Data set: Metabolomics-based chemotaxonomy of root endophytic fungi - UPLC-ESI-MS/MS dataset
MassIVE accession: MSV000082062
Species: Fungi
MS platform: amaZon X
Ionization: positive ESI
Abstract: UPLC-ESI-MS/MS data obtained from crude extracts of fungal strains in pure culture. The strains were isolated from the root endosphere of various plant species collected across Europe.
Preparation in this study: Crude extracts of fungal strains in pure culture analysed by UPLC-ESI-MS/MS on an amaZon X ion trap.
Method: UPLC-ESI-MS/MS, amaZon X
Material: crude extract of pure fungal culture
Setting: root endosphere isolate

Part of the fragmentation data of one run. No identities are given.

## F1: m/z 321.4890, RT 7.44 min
201.0036 : 11; 214.9626 : 13; 218.9849 : 11; 232.1648 : 11; 262.0913 : 14; 262.9608 : 18; 275.1328 : 39; 276.9931 : 12; 279.1077 : 33; 289.0356 : 18; 293.0888 : 32; 293.8046 : 23; 303.0194 : 100; 303.9308 : 13

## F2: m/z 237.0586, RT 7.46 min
118.0655 : 100; 133.1261 : 4; 147.0732 : 4; 149.9668 : 7; 161.0842 : 4; 163.1570 : 4; 167.1046 : 4; 175.1196 : 8; 177.0866 : 8; 179.0520 : 5; 189.1507 : 10; 195.0163 : 24; 217.0884 : 29; 219.0942 : 10

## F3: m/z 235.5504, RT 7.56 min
119.1269 : 17; 123.0586 : 11; 133.1441 : 14; 137.1583 : 8; 147.1491 : 16; 159.1246 : 8; 161.1320 : 30; 163.1376 : 30; 165.1010 : 10; 175.1485 : 61; 189.1801 : 80; 199.1127 : 15; 207.1661 : 24; 217.1452 : 100

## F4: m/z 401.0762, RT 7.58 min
231.1365 : 6; 285.2137 : 9; 307.1792 : 9; 325.2177 : 29; 327.1803 : 15; 337.2045 : 7; 353.1738 : 9; 355.2631 : 18; 365.1955 : 26; 366.1999 : 8; 381.1210 : 20; 382.1955 : 14; 383.1989 : 100; 384.2096 : 21

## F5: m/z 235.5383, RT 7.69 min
107.1412 : 7; 119.1066 : 9; 123.0851 : 15; 133.0697 : 18; 137.1177 : 10; 147.1388 : 23; 161.0730 : 31; 167.1602 : 6; 175.1079 : 59; 179.0971 : 9; 189.1586 : 45; 199.0753 : 10; 207.1213 : 12; 217.1056 : 100

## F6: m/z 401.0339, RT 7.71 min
321.1689 : 7; 325.2538 : 7; 337.2574 : 7; 339.1984 : 47; 340.1611 : 9; 353.2100 : 11; 355.1996 : 6; 357.2019 : 31; 358.1941 : 10; 363.2234 : 10; 365.1984 : 12; 381.2153 : 100; 382.2259 : 28; 383.1972 : 52

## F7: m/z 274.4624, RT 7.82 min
106.0748 : 16; 143.9971 : 2; 144.1694 : 2; 151.1301 : 4; 157.9819 : 2; 159.1469 : 2; 229.1361 : 2; 230.2824 : 4; 231.1001 : 4; 254.2576 : 3; 254.8398 : 2; 255.0975 : 6; 256.2239 : 100; 257.1956 : 8

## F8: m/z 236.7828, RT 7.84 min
108.0528 : 3; 118.0745 : 100; 147.1053 : 4; 150.0249 : 11; 161.0325 : 4; 175.1154 : 11; 177.0294 : 5; 179.0358 : 3; 189.1406 : 9; 195.0197 : 12; 199.1569 : 3; 207.0683 : 3; 217.1376 : 25; 219.1194 : 6

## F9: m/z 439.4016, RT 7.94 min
299.0380 : 74; 317.0886 : 21; 341.0369 : 19; 359.0597 : 12; 377.1065 : 19; 379.0811 : 21; 385.0789 : 15; 393.1110 : 11; 395.1488 : 14; 403.0887 : 31; 405.0916 : 11; 421.1175 : 100; 422.1129 : 26; 423.1114 : 21

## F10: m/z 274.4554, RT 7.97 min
102.1126 : 9; 110.0218 : 3; 119.1579 : 3; 144.0920 : 13; 187.0462 : 2; 189.1157 : 3; 203.1958 : 6; 219.0219 : 4; 231.9594 : 2; 237.0531 : 2; 245.0394 : 6; 254.2108 : 40; 255.1832 : 15; 256.2741 : 100

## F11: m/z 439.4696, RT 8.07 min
299.0341 : 73; 300.0397 : 16; 317.0416 : 12; 323.0788 : 14; 341.1414 : 10; 377.0928 : 12; 379.0874 : 18; 393.1885 : 14; 403.2411 : 37; 405.1012 : 24; 421.1389 : 100; 422.0606 : 14; 422.3248 : 13; 423.1901 : 34

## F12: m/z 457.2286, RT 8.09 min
341.1159 : 13; 345.1793 : 15; 374.9634 : 12; 395.1096 : 13; 400.0872 : 16; 401.0467 : 13; 411.0947 : 19; 421.1467 : 24; 423.1504 : 32; 437.1988 : 61; 438.1805 : 58; 439.2206 : 100; 440.1547 : 47; 441.2264 : 12

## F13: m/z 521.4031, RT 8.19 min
185.1043 : 40; 211.0322 : 28; 213.0885 : 69; 241.1573 : 90; 257.1567 : 75; 305.0825 : 22; 323.1144 : 23; 359.0683 : 92; 460.2221 : 27; 461.2213 : 58; 469.1414 : 100; 487.1277 : 46; 503.1611 : 54; 505.2538 : 22

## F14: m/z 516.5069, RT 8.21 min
145.0686 : 7; 163.1481 : 49; 259.0742 : 13; 336.0943 : 7; 354.1070 : 11; 379.1629 : 10; 421.2038 : 11; 439.1828 : 100; 440.1484 : 26; 463.1741 : 9; 480.2773 : 25; 480.8009 : 42; 481.1256 : 39; 481.9116 : 9

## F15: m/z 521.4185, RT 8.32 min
185.0598 : 49; 241.1259 : 38; 257.0764 : 24; 359.0462 : 51; 410.9878 : 25; 442.1584 : 30; 469.1436 : 40; 473.0628 : 33; 484.0636 : 28; 486.9577 : 36; 488.0637 : 26; 501.4204 : 22; 502.1702 : 54; 503.2528 : 100

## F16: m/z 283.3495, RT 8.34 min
133.0965 : 5; 137.1120 : 5; 149.1312 : 6; 167.1094 : 12; 177.0567 : 6; 191.1024 : 8; 201.0979 : 8; 219.1515 : 26; 220.0700 : 7; 223.1172 : 7; 247.1855 : 68; 248.0776 : 14; 265.1769 : 100; 266.1677 : 22

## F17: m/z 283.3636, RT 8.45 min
133.1057 : 7; 135.1118 : 18; 147.0943 : 7; 149.1130 : 17; 163.1488 : 7; 165.1900 : 9; 178.1046 : 6; 201.2168 : 6; 219.1579 : 22; 237.2017 : 16; 247.1792 : 100; 248.1834 : 12; 265.1562 : 66; 265.8887 : 7

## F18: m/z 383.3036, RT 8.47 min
157.0945 : 7; 221.1031 : 13; 253.1154 : 7; 291.2419 : 12; 309.2040 : 64; 335.0522 : 8; 337.2029 : 15; 338.2253 : 8; 339.2992 : 7; 347.1973 : 28; 364.7193 : 9; 365.2014 : 100; 366.2293 : 21; 367.1175 : 7

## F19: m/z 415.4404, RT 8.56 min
117.0424 : 3; 119.1177 : 100; 120.0839 : 11; 127.0301 : 5; 133.0816 : 18; 145.0284 : 3; 151.0028 : 3; 246.9340 : 6; 258.9963 : 6; 277.0617 : 13; 279.0901 : 13; 295.0783 : 36; 397.1488 : 15; 398.2001 : 6

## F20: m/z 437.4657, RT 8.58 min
231.0338 : 6; 303.0798 : 100; 304.0857 : 13; 391.0642 : 4; 392.1006 : 8; 393.1416 : 7; 407.1234 : 7; 408.1874 : 4; 409.8343 : 4; 417.1864 : 8; 417.6539 : 4; 418.1448 : 33; 419.1720 : 10; 421.1361 : 5

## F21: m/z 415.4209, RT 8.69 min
119.0970 : 100; 120.0287 : 9; 127.1113 : 9; 133.0696 : 14; 145.0032 : 6; 252.2204 : 7; 277.0349 : 12; 279.0078 : 5; 294.7706 : 6; 295.0560 : 27; 368.1438 : 9; 370.0646 : 7; 382.9962 : 6; 397.1169 : 10

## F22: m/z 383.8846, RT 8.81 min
245.1075 : 12; 255.1674 : 9; 291.2245 : 15; 307.2217 : 11; 309.1898 : 80; 310.1924 : 16; 323.1997 : 14; 337.2317 : 54; 338.2130 : 10; 339.2409 : 20; 347.2064 : 15; 365.2446 : 100; 366.1905 : 26; 367.2096 : 12

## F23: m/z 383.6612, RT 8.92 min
253.1057 : 7; 295.1133 : 8; 305.1967 : 11; 309.2250 : 34; 323.1346 : 23; 337.2034 : 41; 338.2115 : 20; 339.2123 : 12; 340.1443 : 10; 341.2543 : 9; 347.2349 : 14; 365.2360 : 100; 366.1673 : 18; 367.1715 : 6

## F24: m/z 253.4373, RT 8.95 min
134.9620 : 27; 163.0532 : 15; 164.0529 : 20; 178.0634 : 21; 180.8656 : 11; 189.0219 : 23; 192.0497 : 57; 193.0239 : 17; 206.0582 : 86; 210.0600 : 15; 217.1296 : 26; 234.2001 : 31; 235.1268 : 100; 242.0621 : 12

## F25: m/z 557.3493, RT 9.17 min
511.0737 : 3; 513.0915 : 5; 514.0720 : 2; 524.0891 : 1; 525.0626 : 45; 526.0341 : 35; 527.0431 : 9; 528.0552 : 2; 539.0289 : 100; 540.0148 : 32; 541.0103 : 7

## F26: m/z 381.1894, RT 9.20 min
318.0419 : 13; 319.0192 : 4; 334.0778 : 4; 335.0699 : 8; 338.1200 : 3; 347.0533 : 7; 349.0685 : 100; 350.0679 : 26; 352.0561 : 6; 353.1519 : 5; 354.4208 : 3; 362.0275 : 6; 363.2475 : 18; 365.0871 : 8

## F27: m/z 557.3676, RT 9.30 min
273.0037 : 1; 286.9865 : 6; 512.0757 : 2; 513.0330 : 6; 514.0692 : 3; 515.0673 : 1; 525.0424 : 42; 526.0165 : 33; 526.9949 : 11; 529.0966 : 2; 539.0154 : 100; 540.0142 : 35; 541.0966 : 9

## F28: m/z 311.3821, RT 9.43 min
191.0950 : 3; 194.9908 : 5; 237.1233 : 7; 239.2282 : 55; 251.8829 : 5; 253.2060 : 5; 263.9623 : 4; 265.2718 : 5; 289.0845 : 5; 292.0656 : 13; 293.1652 : 100; 294.1446 : 11; 294.3403 : 4; 295.3036 : 6

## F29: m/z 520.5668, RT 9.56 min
184.0766 : 100; 185.1030 : 6; 191.0092 : 1; 255.1768 : 2; 330.7997 : 1; 473.1884 : 1; 478.0745 : 2; 502.3105 : 71; 503.2848 : 18; 503.8980 : 1; 504.2402 : 2

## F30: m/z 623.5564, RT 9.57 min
351.0738 : 9; 369.1066 : 36; 423.1940 : 100; 424.2343 : 15; 441.1725 : 12; 477.2197 : 44; 478.2373 : 10; 495.2371 : 61; 496.2485 : 11; 551.1964 : 74; 552.2244 : 25; 553.1068 : 7; 569.2120 : 78; 570.2483 : 11
